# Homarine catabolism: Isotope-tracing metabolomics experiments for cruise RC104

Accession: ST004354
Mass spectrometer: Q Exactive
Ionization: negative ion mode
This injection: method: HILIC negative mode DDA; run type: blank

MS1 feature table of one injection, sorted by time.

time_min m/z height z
13.80 94.9917 3.4e4 -
13.80 230.9542 1.6e4 -
13.81 322.9182 1.6e4 -
13.81 125.8986 1.4e4 -
13.84 138.0185 1.6e4 -
13.84 274.9218 1.4e4 -
13.84 233.9340 1.4e4 -
13.84 275.4093 1.2e4 -
13.84 347.8814 1.2e4 -
13.86 145.0509 8.1e4 -
13.86 131.0351 4.9e4 -
13.86 188.9536 4.0e4 -
13.86 264.4120 2.9e4 -
13.86 187.9299 1.2e4 -
13.86 262.9118 1.2e4 -
13.88 61.0166 7.9e4 -
13.88 250.9219 2.6e4 -
13.88 242.4233 1.4e4 -
13.88 355.8705 1.2e4 -
13.91 61.0360 3.9e4 -
13.91 154.0864 1.4e4 -
13.91 133.9436 1.3e4 -
13.95 61.0168 8.1e4 -
13.95 61.1150 6.9e4 -
13.95 211.2794 4.0e4 -
13.95 264.9428 2.5e4 -
13.95 304.8862 1.5e4 -
13.95 327.3754 1.5e4 -
13.95 221.1540 1.2e4 -
13.97 141.9653 2.3e4 -
13.97 184.0066 1.3e4 -
13.97 338.8957 1.2e4 -
13.97 222.9142 1.2e4 -
13.99 156.9422 6.7e4 -
13.99 274.9091 1.8e4 -
13.99 265.4109 1.6e4 -
13.99 129.0545 1.3e4 -
14.01 235.1210 1.9e4 -
14.01 314.8810 1.6e4 -
14.01 275.8910 1.4e4 -
14.01 112.0392 1.2e4 -
14.03 116.0242 2.6e4 -
14.03 96.0078 2.4e4 -
14.03 166.0613 2.1e4 -
14.03 245.9135 1.7e4 -
14.03 123.0188 1.6e4 -
14.03 250.9627 1.6e4 -
14.03 76.9967 1.5e4 -
14.03 298.9031 1.4e4 -
14.03 268.4029 1.3e4 -
14.06 138.9133 2.1e4 -
14.06 69.0081 1.9e4 -
14.08 180.9572 3.1e4 -
14.08 194.9693 1.6e4 -
14.08 256.4232 1.6e4 -
14.08 242.9216 1.2e4 -
14.08 89.0132 1.2e4 -
14.08 160.9533 1.2e4 -
14.10 212.9274 1.6e4 -
14.10 200.9530 1.4e4 -
14.10 262.9116 1.3e4 -
14.10 203.9283 1.3e4 -
14.12 150.9584 4.5e4 -
14.12 156.9385 1.8e4 -
14.12 92.9661 1.7e4 -
14.12 199.1696 1.6e4 -
14.12 297.3980 1.5e4 -
14.12 166.9515 1.2e4 -
14.15 214.9331 3.3e4 -
14.15 133.0315 2.6e4 -
14.15 284.2674 1.7e4 -
14.15 107.0367 1.3e4 -
14.15 110.0235 1.2e4 -
14.16 238.9483 2.6e4 -
14.19 212.0176 3.6e4 -
14.21 122.9664 1.2e4 -
14.21 310.8972 1.2e4 -
14.23 208.9492 3.3e4 -
14.23 140.0454 2.2e4 -
14.23 185.0825 1.6e4 -
14.23 280.9053 1.6e4 -
14.25 150.9584 4.4e4 -
14.25 117.0908 1.6e4 -
14.27 158.0461 1.5e4 -
14.27 141.0658 1.2e4 -
14.29 262.9013 2.4e4 -
14.29 249.9658 1.5e4 -
14.29 251.4223 1.4e4 -
14.29 322.9181 1.3e4 -
14.32 157.0105 1.9e4 -
14.32 192.9760 1.2e4 -
14.34 164.0456 2.5e4 -
14.34 164.0819 2.0e4 -
14.34 160.0619 1.9e4 -
14.34 166.0612 1.9e4 -
14.34 210.0778 1.5e4 -
14.34 101.0231 1.5e4 -
14.34 267.9022 1.3e4 -
14.34 122.0712 1.3e4 -
14.38 94.9917 4.4e4 -
14.38 211.0665 1.4e4 -
14.40 110.0347 6.4e4 -
14.40 124.0504 5.0e4 -
14.40 189.0774 4.3e4 -
14.40 113.0344 4.1e4 -
14.40 125.0344 3.9e4 -
14.40 146.0713 3.8e4 -
14.40 65.9972 3.1e4 -
14.40 134.0712 2.5e4 -
14.40 173.0460 2.3e4 -
14.40 190.0726 2.1e4 -
14.40 98.0347 1.9e4 -
14.40 150.0299 1.8e4 -
14.40 184.0620 1.6e4 -
14.42 210.9074 7.0e4 -
14.42 133.0508 5.7e4 -
14.42 157.0510 5.6e4 -
14.42 175.0617 4.9e4 -
14.42 97.0394 4.5e4 -
14.42 186.0776 4.5e4 -
14.42 177.0773 3.7e4 -
14.42 144.0556 3.3e4 -
14.42 196.9277 2.9e4 -
14.44 102.0548 4.4e4 -
14.48 210.0588 6.4e4 -
14.48 176.9317 5.8e4 -
14.52 215.0093 7.6e4 -
14.81 434.8011 7.4e4 -
14.81 234.8698 7.4e4 -
14.82 61.0255 7.3e4 -
14.86 124.0505 7.3e4 -
14.86 97.0040 7.1e4 -
14.86 123.7007 5.5e4 -
14.88 162.0664 6.7e4 -
14.89 76.9687 7.6e4 -
14.89 147.0666 7.2e4 -
14.89 434.8135 5.6e4 -
14.91 256.8767 5.9e4 -
14.94 238.8785 3.9e4 -
14.96 283.6360 3.9e4 -
14.98 85.0282 3.0e4 -
15.02 171.0668 6.4e4 -
15.02 90.0085 4.8e4 -
15.04 88.9867 7.6e4 -
15.04 218.8941 2.4e4 -
15.07 336.8339 5.1e4 -
15.07 65.9973 3.0e4 -
15.07 165.0184 1.7e4 -
15.07 235.1210 1.6e4 -
15.09 296.8691 2.1e4 -
15.09 237.1240 1.9e4 -
15.11 376.8134 1.9e4 -
15.11 143.9779 1.6e4 -
15.11 358.8156 1.5e4 -
15.11 158.9336 1.2e4 -
15.13 210.9075 5.3e4 1
15.15 196.9276 4.1e4 -
15.15 370.8373 1.2e4 -
15.15 92.9743 1.2e4 -
15.17 176.9317 6.0e4 -
15.17 268.8985 3.2e4 -
15.19 215.0823 1.4e4 -
15.21 253.9217 1.8e4 -
15.21 211.7864 1.3e4 -
15.24 226.8849 1.3e4 -
15.24 276.8799 1.3e4 -
15.26 254.9184 1.9e4 -
15.28 252.9209 4.3e4 -
15.28 196.9276 3.3e4 -
15.28 211.9115 3.2e4 -
15.28 61.1154 1.9e4 -
15.28 212.8763 1.8e4 -
15.30 234.9227 3.0e4 -
15.30 270.8961 1.4e4 -
15.30 61.0256 1.2e4 -
15.32 310.9116 1.3e4 -
15.32 94.0034 1.3e4 -
15.34 80.9155 4.5e4 -
15.34 132.8667 3.0e4 -
15.34 117.0909 1.3e4 -
15.37 108.0191 4.4e4 -
15.37 212.0186 3.0e4 -
15.37 94.0285 2.0e4 -
15.37 134.8637 1.7e4 -
15.37 156.0557 1.4e4 -
15.37 191.0933 1.3e4 -
15.37 191.0567 1.3e4 -
15.39 137.0345 3.7e4 -
15.39 115.0388 2.0e4 -
15.39 119.0239 2.0e4 -
15.39 118.0034 1.5e4 -
15.39 104.0241 1.4e4 -
15.39 157.0106 1.4e4 -
15.39 146.0543 1.2e4 -
15.39 134.9848 1.2e4 -
15.41 248.9650 1.3e4 -
15.41 200.0934 1.2e4 -
15.45 150.9584 4.0e4 -
15.45 121.0283 2.7e4 -
15.47 212.2385 1.2e4 -
